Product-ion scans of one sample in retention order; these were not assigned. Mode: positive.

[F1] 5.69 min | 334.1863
|m/z|abundance|
|---:|---:|
|317.2007|999|
|316.2973|545|
|299.2530|201|
|274.1716|110|
|171.0155|214|
|169.1223|271|
|167.0374|152|
|157.1432|194|
|149.1398|193|
|123.0651|105|
|115.1440|220|
|113.0276|235|
|99.0995|143|
|97.1149|217|

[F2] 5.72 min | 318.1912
|m/z|abundance|
|---:|---:|
|301.1588|999|
|283.2039|122|
|243.1314|73|
|169.1187|94|
|165.1828|58|
|157.0495|398|
|155.0579|45|
|141.1324|45|
|127.0749|47|
|115.0709|69|
|113.0757|72|
|109.1137|62|
|99.0598|178|
|97.0951|118|

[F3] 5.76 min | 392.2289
|m/z|abundance|
|---:|---:|
|392.2315|753|
|375.1392|999|
|374.2428|833|
|373.2571|154|
|357.1762|346|
|356.2855|107|
|341.2106|116|
|332.2933|125|
|157.1458|303|
|149.1385|109|
|115.0002|134|
|113.1014|223|
|99.0517|266|
|97.1112|185|

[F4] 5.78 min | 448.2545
|m/z|abundance|
|---:|---:|
|448.2555|342|
|431.2319|999|
|430.4533|385|
|429.5103|124|
|413.2041|334|
|371.2057|148|
|318.1826|302|
|169.0367|252|
|157.0656|195|
|123.1194|134|
|115.0798|147|
|113.1111|118|
|109.0733|139|
|99.0115|156|

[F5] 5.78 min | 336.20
|m/z|abundance|
|---:|---:|
|318.2129|999|
|318.1286|281|
|291.0748|243|
|276.1243|271|
|252.7441|258|
|225.0955|234|
|222.1470|353|
|164.1068|504|
|138.0915|286|
|123.0804|445|
|115.0748|251|
|97.0647|406|

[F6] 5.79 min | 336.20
|m/z|abundance|
|---:|---:|
|319.1908|473|
|318.2348|999|
|308.3753|59|
|301.1571|89|
|300.2404|138|
|290.2503|79|
|285.2423|62|
|278.2402|73|
|276.0720|127|
|248.2388|72|
|222.1960|76|
|123.1365|113|
|115.1447|91|
|99.1066|69|

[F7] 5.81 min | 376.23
|m/z|abundance|
|---:|---:|
|169.0866|80|
|157.0861|427|
|142.0989|208|
|141.0912|212|
|127.0751|59|
|125.0596|72|
|123.0803|136|
|115.0752|318|
|113.0597|223|
|109.0651|67|
|101.0598|140|
|99.0439|999|
|97.0647|415|
|95.0852|59|

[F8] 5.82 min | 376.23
|m/z|abundance|
|---:|---:|
|359.1427|999|
|358.2336|234|
|357.2493|54|
|341.1434|403|
|299.2330|64|
|169.1541|69|
|157.0365|540|
|123.0502|71|
|115.0475|73|
|113.0911|95|
|111.1260|62|
|109.1151|52|
|99.0203|331|
|97.1324|91|

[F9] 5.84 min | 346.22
|m/z|abundance|
|---:|---:|
|329.1856|999|
|328.2835|133|
|311.2743|85|
|302.3089|28|
|295.2195|61|
|283.1812|36|
|271.2199|38|
|269.0735|62|
|211.2012|38|
|169.1788|29|
|157.1472|28|
|123.0558|29|
|113.0456|76|
|98.9737|52|

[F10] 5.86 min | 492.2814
|m/z|abundance|
|---:|---:|
|483.8299|161|
|475.2797|817|
|474.3466|999|
|473.4213|293|
|457.2230|379|
|456.3275|116|
|432.1983|303|
|425.3486|104|
|362.1812|532|
|157.1370|183|
|125.0616|104|
|123.0141|166|
|113.0185|224|
|111.0616|158|

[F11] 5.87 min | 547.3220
|m/z|abundance|
|---:|---:|
|538.3605|70|
|530.3382|639|
|529.2740|999|
|512.2603|138|
|511.2986|92|
|503.3981|52|
|501.3600|57|
|489.3457|99|
|488.7019|50|
|487.1797|167|
|459.3446|155|
|433.2915|66|
|417.2061|183|
|403.2684|59|

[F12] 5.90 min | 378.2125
|m/z|abundance|
|---:|---:|
|361.1651|599|
|360.2844|999|
|343.2305|160|
|318.2287|229|
|248.1704|277|
|171.0385|138|
|141.1144|194|
|123.0677|289|
|115.1226|431|
|113.0334|246|
|111.1372|243|
|101.0743|231|
|99.0773|536|
|97.0901|403|

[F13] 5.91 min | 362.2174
|m/z|abundance|
|---:|---:|
|345.1718|999|
|344.2200|305|
|327.2991|142|
|302.1892|46|
|232.2085|60|
|181.1564|51|
|157.0669|130|
|141.0976|59|
|123.1504|55|
|115.0882|120|
|113.0848|196|
|111.1498|93|
|99.0468|218|
|97.0968|124|

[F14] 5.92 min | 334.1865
|m/z|abundance|
|---:|---:|
|317.1799|999|
|316.2536|546|
|299.0689|263|
|215.0941|189|
|171.1996|335|
|169.1037|297|
|167.0481|272|
|157.1234|164|
|155.1665|128|
|122.9454|110|
|115.0665|272|
|113.0867|160|
|99.0332|168|
|97.1153|351|

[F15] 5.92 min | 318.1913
|m/z|abundance|
|---:|---:|
|318.1886|73|
|157.0861|423|
|145.0499|47|
|141.0913|64|
|125.0604|55|
|123.0806|97|
|115.0754|359|
|113.0597|120|
|111.0443|66|
|109.0651|67|
|101.0596|165|
|99.0440|999|
|97.0647|449|
|95.0853|67|

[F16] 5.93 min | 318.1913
|m/z|abundance|
|---:|---:|
|301.0508|999|
|283.1325|99|
|243.1049|49|
|169.1033|77|
|157.0242|358|
|155.1202|41|
|123.1418|37|
|115.0981|70|
|113.0975|53|
|109.0884|42|
|101.0335|49|
|99.0206|168|
|97.0720|89|
|95.1317|55|

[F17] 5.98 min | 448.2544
|m/z|abundance|
|---:|---:|
|431.2468|999|
|430.4002|343|
|429.4488|175|
|413.2447|282|
|371.3022|114|
|318.1819|336|
|169.0887|300|
|157.1341|110|
|123.1218|158|
|115.1130|151|
|113.0805|138|
|111.0897|105|
|99.0176|167|
|97.0531|115|

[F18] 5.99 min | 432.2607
|m/z|abundance|
|---:|---:|
|415.2302|999|
|414.4936|136|
|413.2957|33|
|397.1968|111|
|381.1755|40|
|369.1991|27|
|355.2763|47|
|302.1975|34|
|157.0822|36|
|127.0957|27|
|123.1135|37|
|113.0294|50|
|111.1237|31|
|99.0391|36|

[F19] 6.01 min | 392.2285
|m/z|abundance|
|---:|---:|
|375.2141|999|
|374.3645|841|
|373.3683|234|
|357.2653|368|
|332.3277|132|
|280.1715|130|
|262.2529|133|
|157.1495|301|
|149.0207|168|
|141.1624|123|
|115.0394|147|
|113.1086|239|
|99.0277|288|
|97.0843|178|

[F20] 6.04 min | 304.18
|m/z|abundance|
|---:|---:|
|287.1423|999|
|286.1660|314|
|269.1648|206|
|262.1499|45|
|259.1481|33|
|241.2889|51|
|227.1725|50|
|215.1337|107|
|169.1494|45|
|159.1613|29|
|113.1374|61|
|111.1414|31|
|99.1389|96|
|97.1180|70|

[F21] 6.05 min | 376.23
|m/z|abundance|
|---:|---:|
|359.2196|999|
|358.4408|309|
|341.1814|372|
|316.2575|98|
|299.2708|73|
|169.0997|87|
|157.0687|548|
|141.0373|72|
|123.1132|77|
|115.0966|90|
|113.0165|105|
|109.1437|55|
|99.0436|400|
|97.0603|135|

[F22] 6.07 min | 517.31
|m/z|abundance|
|---:|---:|
|508.8523|154|
|500.3124|598|
|499.3156|999|
|482.3321|183|
|481.2841|123|
|473.3202|116|
|459.3215|152|
|457.3220|197|
|429.3950|122|
|387.2323|215|
|385.2377|120|
|327.2610|98|
|313.2293|83|
|255.1701|130|

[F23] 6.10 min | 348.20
|m/z|abundance|
|---:|---:|
|331.1741|999|
|330.2254|528|
|313.1396|195|
|312.2679|65|
|302.0435|92|
|297.1968|66|
|290.1547|61|
|288.2744|63|
|229.1721|103|
|169.1089|113|
|113.0833|103|
|109.0540|65|
|99.0690|90|
|97.0344|68|

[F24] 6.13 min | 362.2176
|m/z|abundance|
|---:|---:|
|345.1435|999|
|344.3582|365|
|343.3662|76|
|326.9911|152|
|181.0967|56|
|157.1074|153|
|141.0845|58|
|123.1198|92|
|114.9945|104|
|113.0338|156|
|109.1222|56|
|101.0371|76|
|99.0486|181|
|97.0669|140|

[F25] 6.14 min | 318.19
|m/z|abundance|
|---:|---:|
|301.1726|999|
|283.0640|96|
|243.0305|108|
|203.1425|40|
|183.1396|39|
|169.1003|108|
|157.0343|361|
|155.1402|41|
|127.0734|47|
|113.0585|50|
|109.1505|65|
|101.0528|48|
|99.0654|210|
|97.0844|138|

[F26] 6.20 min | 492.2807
|m/z|abundance|
|---:|---:|
|483.7585|310|
|475.2391|976|
|474.3420|999|
|473.3946|236|
|457.3180|220|
|456.4506|127|
|433.6973|112|
|432.3287|305|
|362.1930|489|
|157.0199|185|
|141.0651|113|
|123.1317|202|
|113.1277|161|
|111.0920|129|

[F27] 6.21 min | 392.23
|m/z|abundance|
|---:|---:|
|375.1893|991|
|374.2951|999|
|373.3729|234|
|357.2730|379|
|356.2187|135|
|332.2602|135|
|157.1254|250|
|149.0073|134|
|123.1655|154|
|115.0381|140|
|113.0860|315|
|111.1049|133|
|99.1300|274|
|97.0551|195|

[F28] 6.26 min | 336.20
|m/z|abundance|
|---:|---:|
|319.1246|488|
|318.1833|999|
|301.1068|90|
|300.1580|84|
|294.2469|104|
|292.1692|63|
|290.1880|107|
|276.1469|185|
|275.1622|58|
|222.1703|68|
|137.1174|98|
|123.1042|95|
|115.1421|166|
|97.0228|77|

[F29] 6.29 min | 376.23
|m/z|abundance|
|---:|---:|
|359.1607|999|
|358.2560|274|
|357.3561|86|
|341.1680|399|
|316.1696|61|
|299.1306|86|
|169.0656|90|
|157.0463|511|
|141.0733|64|
|123.1217|77|
|113.0749|86|
|111.0170|66|
|99.0431|341|
|97.0827|125|

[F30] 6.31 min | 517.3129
|m/z|abundance|
|---:|---:|
|508.9229|181|
|500.3077|754|
|499.3866|999|
|482.3925|186|
|481.3768|127|
|473.3537|162|
|459.3320|249|
|457.3445|241|
|443.3262|115|
|429.3111|227|
|387.2474|126|
|327.2671|97|
|269.2590|98|
|255.1002|143|

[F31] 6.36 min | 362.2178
|m/z|abundance|
|---:|---:|
|345.1837|999|
|344.3510|333|
|343.3942|77|
|327.1828|113|
|302.1591|63|
|181.1342|83|
|157.0932|139|
|141.0830|52|
|123.1478|72|
|115.0301|83|
|113.0609|143|
|101.1204|100|
|99.0580|154|
|97.0909|167|

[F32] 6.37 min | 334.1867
|m/z|abundance|
|---:|---:|
|317.1292|999|
|316.3025|840|
|299.2007|192|
|274.1506|165|
|267.1166|107|
|171.0803|341|
|169.0724|365|
|157.1380|314|
|149.0243|197|
|141.0907|134|
|111.0673|163|
|109.0996|177|
|101.0472|287|
|97.1220|313|

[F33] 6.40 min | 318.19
|m/z|abundance|
|---:|---:|
|301.1459|999|
|283.1220|99|
|243.1275|86|
|169.0977|95|
|157.0658|347|
|127.1186|54|
|123.0307|49|
|115.0472|66|
|113.0835|68|
|109.0651|55|
|101.1386|57|
|99.0428|213|
|97.0451|116|
|95.0903|51|

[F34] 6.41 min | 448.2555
|m/z|abundance|
|---:|---:|
|431.2050|999|
|430.3451|461|
|429.3812|138|
|413.2741|341|
|403.3716|104|
|318.2548|333|
|169.0758|279|
|157.0694|134|
|141.1194|158|
|123.0715|122|
|115.0624|138|
|113.1329|136|
|109.0467|109|
|99.0340|151|

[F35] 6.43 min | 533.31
|m/z|abundance|
|---:|---:|
|524.7815|776|
|516.2896|555|
|515.2509|999|
|498.2906|179|
|497.3875|153|
|489.4296|86|
|487.4824|100|
|475.2546|229|
|473.2171|349|
|471.3692|82|
|459.2964|90|
|445.2867|154|
|433.3391|110|
|403.3034|194|

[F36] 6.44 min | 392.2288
|m/z|abundance|
|---:|---:|
|375.1813|999|
|374.2791|969|
|373.3877|266|
|357.1747|379|
|332.1337|180|
|280.1996|135|
|262.1506|110|
|157.0470|227|
|149.0231|173|
|123.1350|113|
|115.1453|117|
|113.0180|220|
|99.1011|235|
|97.1116|135|

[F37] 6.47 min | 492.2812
|m/z|abundance|
|---:|---:|
|483.7732|345|
|475.2619|953|
|474.4017|999|
|473.4485|453|
|457.2524|294|
|456.3716|119|
|433.4395|105|
|432.2963|254|
|431.3793|101|
|415.3024|103|
|362.2304|460|
|361.4092|100|
|157.1204|178|
|113.0763|209|

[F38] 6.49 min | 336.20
|m/z|abundance|
|---:|---:|
|318.2443|828|
|318.2113|999|
|304.6703|331|
|290.1388|415|
|283.1110|343|
|218.1524|466|
|138.0912|468|
|131.0708|419|
|123.0808|662|
|115.0749|389|
|109.1009|419|
|99.0440|423|
|97.0647|622|
|95.0853|553|

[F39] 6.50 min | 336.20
|m/z|abundance|
|---:|---:|
|319.1313|407|
|318.1360|999|
|301.2184|87|
|300.2624|222|
|294.2607|66|
|290.2666|61|
|278.0889|95|
|276.1894|143|
|248.3005|79|
|137.0833|57|
|115.1198|81|
|111.1467|64|
|109.0549|97|
|101.1394|56|

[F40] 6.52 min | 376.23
|m/z|abundance|
|---:|---:|
|359.1904|999|
|358.4387|391|
|357.3804|86|
|341.1769|347|
|316.1597|71|
|299.1783|59|
|169.1079|88|
|157.0452|537|
|123.1580|58|
|115.0710|70|
|113.0627|82|
|109.0979|56|
|99.0609|356|
|97.0513|126|

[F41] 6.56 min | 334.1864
|m/z|abundance|
|---:|---:|
|317.1367|999|
|316.2350|661|
|298.3373|111|
|274.3251|122|
|257.1843|121|
|215.1855|128|
|171.1378|311|
|169.1149|279|
|167.1767|130|
|157.0391|178|
|123.1063|144|
|115.1094|324|
|113.0382|208|
|97.1249|232|

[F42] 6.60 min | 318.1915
|m/z|abundance|
|---:|---:|
|301.1350|999|
|300.1494|118|
|283.0941|134|
|243.0764|49|
|169.1485|86|
|157.0953|356|
|155.0707|49|
|143.0753|41|
|141.0689|49|
|115.0381|45|
|113.0695|71|
|109.1307|51|
|99.0554|197|
|97.0919|105|

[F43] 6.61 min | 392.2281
|m/z|abundance|
|---:|---:|
|375.1757|999|
|374.2595|917|
|373.4139|281|
|357.1863|315|
|356.0540|151|
|332.2878|111|
|280.1758|163|
|157.1066|235|
|148.8944|224|
|123.0836|119|
|113.0549|210|
|111.1001|111|
|99.0408|148|
|97.1102|130|

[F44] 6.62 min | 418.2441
|m/z|abundance|
|---:|---:|
|410.6513|59|
|402.3019|286|
|401.3109|999|
|391.3313|72|
|384.1936|62|
|383.3016|174|
|377.2944|60|
|375.2744|93|
|373.3568|127|
|363.2509|232|
|361.1934|126|
|359.1884|144|
|331.3315|171|
|275.0426|108|

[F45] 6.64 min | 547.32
|m/z|abundance|
|---:|---:|
|538.4016|97|
|530.3716|722|
|529.4484|999|
|528.7151|153|
|512.3339|98|
|511.3660|55|
|503.2960|96|
|501.3891|57|
|489.3389|116|
|487.3038|143|
|485.4203|67|
|473.4138|45|
|459.1809|91|
|417.3296|102|

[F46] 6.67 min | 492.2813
|m/z|abundance|
|---:|---:|
|484.0100|319|
|475.3493|999|
|474.3826|871|
|473.4686|525|
|457.3812|380|
|456.4311|148|
|432.3393|232|
|417.2998|115|
|404.3467|117|
|403.3363|110|
|362.1690|522|
|157.1033|195|
|123.0434|226|
|111.0306|157|

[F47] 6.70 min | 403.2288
|m/z|abundance|
|---:|---:|
|386.1864|129|
|385.2715|312|
|384.3122|36|
|368.0928|23|
|367.1153|57|
|361.2013|102|
|345.2480|32|
|343.0171|55|
|329.1009|999|
|284.2759|52|
|283.2183|166|
|273.1507|61|
|269.1986|23|
|255.1259|27|

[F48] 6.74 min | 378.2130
|m/z|abundance|
|---:|---:|
|361.2896|799|
|360.3205|999|
|359.3199|201|
|343.2187|213|
|318.2237|153|
|248.1306|224|
|157.1122|459|
|141.1193|268|
|123.1235|267|
|115.0328|446|
|113.0618|314|
|101.0406|203|
|97.1180|390|
|95.0933|160|

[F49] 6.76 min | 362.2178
|m/z|abundance|
|---:|---:|
|345.1860|999|
|344.3213|362|
|327.1428|114|
|302.2451|97|
|285.0676|56|
|260.1735|96|
|157.0800|101|
|123.1086|93|
|115.0687|62|
|113.0651|156|
|111.0042|91|
|101.0237|107|
|99.0975|167|
|97.0073|167|

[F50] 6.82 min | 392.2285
|m/z|abundance|
|---:|---:|
|375.2314|787|
|374.3567|999|
|373.4261|221|
|357.2734|310|
|356.4330|162|
|332.3128|121|
|280.1293|160|
|157.0658|211|
|149.0532|189|
|123.0895|145|
|115.0760|135|
|113.0741|257|
|99.0281|222|
|97.1100|114|

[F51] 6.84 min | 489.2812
|m/z|abundance|
|---:|---:|
|481.4679|86|
|480.7425|709|
|472.2572|421|
|471.3720|999|
|470.4318|134|
|454.2014|117|
|453.3246|135|
|445.0867|106|
|443.2765|85|
|431.3658|108|
|429.0566|209|
|401.3439|113|
|359.2557|96|
|123.1097|60|

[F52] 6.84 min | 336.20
|m/z|abundance|
|---:|---:|
|318.2887|259|
|318.2433|417|
|318.2108|999|
|318.1710|233|
|278.7585|184|
|278.1438|253|
|248.2054|343|
|230.9339|176|
|204.1387|285|
|175.8029|193|
|170.8799|185|
|164.1076|573|
|123.0806|304|
|94.0715|219|

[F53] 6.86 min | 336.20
|m/z|abundance|
|---:|---:|
|319.2720|470|
|318.2181|999|
|308.2000|73|
|301.2351|159|
|300.3686|161|
|290.1948|89|
|278.2406|111|
|275.9620|197|
|248.2970|86|
|222.1584|79|
|195.1295|71|
|164.2013|74|
|123.0348|95|
|97.0967|115|

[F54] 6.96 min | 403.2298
|m/z|abundance|
|---:|---:|
|386.2310|149|
|385.3304|312|
|384.2780|42|
|375.1710|29|
|367.3851|33|
|361.1787|153|
|359.4029|33|
|357.3493|42|
|345.3275|59|
|343.2821|59|
|329.1388|999|
|272.9970|82|
|269.2054|31|
|255.1539|38|

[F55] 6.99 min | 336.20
|m/z|abundance|
|---:|---:|
|319.1400|428|
|318.2062|999|
|308.0268|57|
|301.1916|141|
|300.1960|68|
|294.2165|122|
|278.2926|98|
|277.2070|53|
|276.1282|122|
|222.0756|59|
|137.0586|73|
|131.0989|67|
|123.0893|71|
|97.0883|116|

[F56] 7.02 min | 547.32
|m/z|abundance|
|---:|---:|
|538.4829|89|
|530.3486|627|
|529.4159|999|
|528.6074|133|
|512.2827|104|
|511.3586|63|
|503.2477|85|
|501.4702|83|
|489.2848|114|
|487.2179|158|
|485.4072|51|
|473.3882|59|
|459.2975|110|
|417.1609|155|

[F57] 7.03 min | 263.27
|m/z|abundance|
|---:|---:|
|245.2269|43|
|245.1904|34|
|245.1538|81|
|245.1178|43|
|217.1590|34|
|205.0855|29|
|203.1071|41|
|137.0964|42|
|132.1385|999|
|123.1172|30|
|123.0806|47|
|121.1014|30|
|109.1011|29|
|104.9924|120|

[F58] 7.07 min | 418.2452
|m/z|abundance|
|---:|---:|
|410.8051|87|
|402.2348|214|
|401.3278|999|
|400.4008|108|
|383.3070|130|
|375.3546|76|
|373.3820|106|
|363.1910|447|
|361.2787|148|
|359.1958|168|
|357.2650|61|
|331.2776|148|
|275.1127|103|
|123.1099|74|

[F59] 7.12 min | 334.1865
|m/z|abundance|
|---:|---:|
|317.1714|999|
|316.2818|589|
|299.2298|170|
|274.1340|161|
|215.1686|167|
|171.1481|276|
|169.1690|267|
|167.0761|142|
|157.1159|140|
|123.1432|155|
|115.1443|159|
|113.1406|199|
|101.0162|328|
|97.0383|276|

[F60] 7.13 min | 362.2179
|m/z|abundance|
|---:|---:|
|345.2006|999|
|327.2731|89|
|302.2955|70|
|232.1140|95|
|157.1160|148|
|141.0817|67|
|123.0527|72|
|115.0723|96|
|113.0699|175|
|111.0342|80|
|109.1213|55|
|101.1243|100|
|99.0496|206|
|97.0605|145|

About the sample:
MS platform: LTQ Velos ETD
Run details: method: LC-MS/MS lipidomics positive mode; run type: blank
Dataset: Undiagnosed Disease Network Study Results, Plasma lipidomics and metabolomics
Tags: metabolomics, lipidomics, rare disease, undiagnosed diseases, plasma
